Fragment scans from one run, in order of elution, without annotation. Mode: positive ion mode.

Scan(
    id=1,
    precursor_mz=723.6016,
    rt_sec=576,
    peaks=[(723.600, 100), (685.433, 3), (184.073, 4)]
)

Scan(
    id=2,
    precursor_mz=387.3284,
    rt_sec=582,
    peaks=[(354.375, 5), (250.255, 12), (237.239, 14), (236.236, 74), (185.074, 8), (184.073, 100), (184.045, 11), (125.000, 21)]
)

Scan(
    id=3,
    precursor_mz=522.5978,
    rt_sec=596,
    peaks=[(522.598, 100), (270.315, 2)]
)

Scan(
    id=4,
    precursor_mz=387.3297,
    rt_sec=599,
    peaks=[(385.293, 6), (250.246, 4), (237.240, 17), (236.237, 50), (184.073, 100), (124.998, 9)]
)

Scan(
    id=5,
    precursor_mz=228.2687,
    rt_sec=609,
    peaks=[(228.268, 100), (148.085, 3)]
)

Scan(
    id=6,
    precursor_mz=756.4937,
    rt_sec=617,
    peaks=[(756.490, 41), (184.074, 100), (125.004, 3)]
)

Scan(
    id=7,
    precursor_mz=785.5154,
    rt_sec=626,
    peaks=[(785.514, 18), (605.546, 2), (603.536, 2), (185.074, 3), (184.073, 100)]
)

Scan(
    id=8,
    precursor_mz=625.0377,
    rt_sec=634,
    peaks=[(623.032, 18), (622.029, 100), (558.016, 4), (540.006, 10), (477.989, 4), (475.994, 2), (393.971, 2)]
)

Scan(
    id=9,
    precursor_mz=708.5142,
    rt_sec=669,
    peaks=[(706.143, 4), (705.450, 5), (665.460, 15), (664.457, 43), (663.454, 92), (609.401, 10), (608.395, 42), (607.393, 100), (607.274, 5), (553.336, 8), (552.333, 29), (551.329, 80), (496.269, 19), (495.266, 61), (439.205, 13), (203.057, 12), (200.237, 10), (190.901, 4)]
)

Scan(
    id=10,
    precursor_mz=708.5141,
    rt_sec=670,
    peaks=[(705.445, 5), (665.467, 11), (664.458, 40), (663.455, 74), (609.398, 10), (608.394, 38), (607.392, 100), (607.323, 5), (553.341, 5), (552.333, 27), (551.330, 83), (496.269, 31), (495.267, 70), (440.208, 4), (439.204, 16), (203.052, 16), (200.238, 16), (190.900, 4)]
)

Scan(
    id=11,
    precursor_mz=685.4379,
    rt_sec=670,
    peaks=[(685.436, 100), (685.332, 4)]
)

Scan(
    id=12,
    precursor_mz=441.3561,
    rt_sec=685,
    peaks=[(441.356, 100), (439.333, 4)]
)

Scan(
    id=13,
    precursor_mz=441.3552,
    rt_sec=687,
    peaks=[(441.354, 100), (441.267, 5)]
)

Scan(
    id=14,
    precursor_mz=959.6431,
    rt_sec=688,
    peaks=[(959.639, 100), (957.674, 5), (957.161, 4), (765.527, 4), (591.380, 4), (475.283, 4), (200.120, 5), (157.123, 5)]
)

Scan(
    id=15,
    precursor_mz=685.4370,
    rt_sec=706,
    peaks=[(685.526, 2), (685.438, 100), (685.333, 3)]
)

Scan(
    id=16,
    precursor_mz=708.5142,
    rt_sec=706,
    peaks=[(708.517, 6), (706.147, 9), (665.455, 8), (664.458, 53), (663.456, 92), (609.391, 8), (608.395, 34), (607.392, 100), (553.325, 5), (552.332, 33), (552.261, 6), (551.328, 89), (496.268, 15), (495.265, 76), (439.201, 7)]
)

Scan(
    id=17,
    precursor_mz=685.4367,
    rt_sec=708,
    peaks=[(685.436, 100), (200.238, 1)]
)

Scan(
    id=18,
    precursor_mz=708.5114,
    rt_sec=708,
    peaks=[(708.508, 5), (706.134, 3), (705.804, 3), (665.458, 11), (664.457, 46), (663.454, 88), (609.398, 13), (608.396, 43), (607.391, 100), (607.293, 3), (553.333, 5), (552.333, 41), (551.330, 92), (497.273, 4), (496.272, 22), (495.265, 59), (440.210, 3), (439.208, 11)]
)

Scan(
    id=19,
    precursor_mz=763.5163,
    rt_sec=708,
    peaks=[(763.508, 13), (184.072, 4), (102.074, 5), (101.071, 100)]
)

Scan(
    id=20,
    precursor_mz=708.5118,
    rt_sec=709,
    peaks=[(708.513, 5), (706.128, 2), (705.466, 2), (665.462, 8), (664.456, 40), (663.453, 76), (609.399, 6), (608.395, 33), (607.391, 94), (553.340, 5), (552.333, 37), (551.328, 100), (497.273, 3), (496.268, 25), (495.267, 60), (440.200, 3), (439.206, 8)]
)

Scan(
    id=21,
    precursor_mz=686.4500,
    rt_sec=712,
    peaks=[(686.450, 100), (684.442, 4), (683.426, 5), (671.118, 8), (670.782, 4), (200.238, 7)]
)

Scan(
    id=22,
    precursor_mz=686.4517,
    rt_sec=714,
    peaks=[(686.448, 100), (671.787, 5), (671.442, 4), (671.119, 8), (670.780, 5), (510.323, 4), (417.243, 5)]
)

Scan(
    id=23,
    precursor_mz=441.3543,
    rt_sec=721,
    peaks=[(441.353, 100), (200.239, 5)]
)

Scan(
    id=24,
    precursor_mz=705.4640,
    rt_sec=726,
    peaks=[(705.465, 100), (690.466, 11), (607.391, 7), (591.353, 5)]
)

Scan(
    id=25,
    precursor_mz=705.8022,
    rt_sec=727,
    peaks=[(705.801, 100), (690.796, 7), (690.464, 9), (690.132, 11), (607.395, 9), (551.331, 9), (495.262, 7), (200.236, 6)]
)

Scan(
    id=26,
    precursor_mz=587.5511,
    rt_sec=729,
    peaks=[(587.550, 100), (558.016, 3), (200.238, 3)]
)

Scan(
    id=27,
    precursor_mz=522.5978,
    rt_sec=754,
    peaks=[(522.599, 100), (270.318, 5)]
)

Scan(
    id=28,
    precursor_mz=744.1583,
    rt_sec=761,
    peaks=[(744.161, 100), (728.831, 9), (140.852, 7)]
)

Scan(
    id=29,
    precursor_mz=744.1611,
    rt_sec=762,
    peaks=[(744.493, 100), (744.311, 7), (744.157, 90)]
)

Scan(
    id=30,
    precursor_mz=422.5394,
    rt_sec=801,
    peaks=[(415.974, 14), (393.968, 14), (331.953, 8), (297.990, 11), (287.941, 8), (185.036, 12), (167.023, 40), (150.017, 8), (149.012, 100), (131.002, 94), (116.988, 14), (112.991, 12), (98.978, 13)]
)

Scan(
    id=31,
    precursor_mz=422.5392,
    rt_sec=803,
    peaks=[(416.965, 7), (415.975, 10), (413.979, 7), (393.973, 12), (377.015, 7), (333.948, 7), (331.956, 7), (290.930, 12), (274.929, 7), (269.932, 7), (247.933, 7), (167.022, 47), (151.010, 9), (149.012, 98), (134.996, 9), (131.001, 100), (119.003, 9), (112.989, 11)]
)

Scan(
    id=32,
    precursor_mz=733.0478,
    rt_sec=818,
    peaks=[(645.011, 9), (644.013, 100), (623.036, 10), (622.028, 72), (602.019, 11), (377.018, 23), (167.022, 14), (149.011, 11), (130.988, 11), (115.036, 9)]
)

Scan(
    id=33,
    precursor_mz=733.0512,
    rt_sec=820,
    peaks=[(645.016, 19), (644.013, 100), (643.917, 8), (623.027, 9), (622.032, 90), (602.027, 12), (386.028, 10), (377.018, 45), (167.023, 10), (149.011, 26), (131.002, 21), (115.036, 14)]
)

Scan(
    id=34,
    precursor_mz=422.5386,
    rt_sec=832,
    peaks=[(167.023, 100), (149.014, 81), (131.001, 99), (98.974, 54)]
)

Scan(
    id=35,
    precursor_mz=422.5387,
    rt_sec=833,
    peaks=[(351.958, 23), (331.966, 18), (167.024, 71), (149.012, 100), (131.003, 81)]
)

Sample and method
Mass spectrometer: maXis
Method: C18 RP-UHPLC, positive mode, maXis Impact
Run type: blank
Study: GFOP - Food - Plate8 normalLQ
Tags: Global FoodOmics, GFOP, food, beverage, liquid, metabolome
Accession: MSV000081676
